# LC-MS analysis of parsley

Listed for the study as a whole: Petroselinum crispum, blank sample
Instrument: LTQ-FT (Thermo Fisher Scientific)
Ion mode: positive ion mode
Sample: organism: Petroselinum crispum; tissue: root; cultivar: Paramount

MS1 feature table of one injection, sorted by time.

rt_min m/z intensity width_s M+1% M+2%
97.65 609.4089 1.9e4 37 - -
97.72 445.2485 5.3e4 24 - -
97.72 820.5042 2.8e4 32 - -
97.80 614.3085 4.7e4 32 - -
97.80 825.4549 2.9e4 24 - -
97.80 624.2001 1.9e4 88 - -
97.80 516.9719 1.8e4 41 - -
97.88 803.3833 7.8e4 28 - -
97.88 578.1257 1.7e4 32 - -
97.98 275.1644 3.0e4 32 - -
97.98 841.4322 2.8e4 19 - -
98.05 577.3736 3.4e4 43 - -
98.05 781.4371 2.3e4 30 - -
98.05 561.3987 2.1e4 58 - -
98.12 324.2896 2.3e4 27 - -
98.19 776.4710 2.5e4 28 - -
98.19 675.7544 1.9e4 49 - -
98.19 695.4262 1.8e4 17 - -
98.19 677.0261 1.7e4 60 - -
98.19 356.0710 1.3e4 83 - -
98.26 952.8403 2.2e4 77 - -
98.26 453.2654 1.9e4 19 - -
98.32 600.4163 9.5e4 24 37 -
98.32 687.4946 2.8e4 109 - -
98.32 732.4474 2.7e4 28 - -
98.32 517.3622 2.2e4 28 - -
98.32 1120.6122 2.1e4 43 - -
98.37 489.2275 8.5e4 24 26 -
98.37 527.1823 4.0e4 20 - -
98.37 520.2719 2.5e4 20 - -
98.37 612.6465 2.2e4 60 - -
98.44 753.3729 2.1e4 24 - -
98.44 562.0678 1.8e4 36 - -
98.44 725.4545 1.3e4 24 - -
98.52 378.2424 3.9e4 21 - -
98.52 663.4692 1.6e4 28 - -
98.59 677.3778 4.9e4 17 - -
98.59 540.3565 2.9e4 17 - -
98.59 1124.1132 2.0e4 41 - -
98.59 578.1322 1.6e4 52 - -
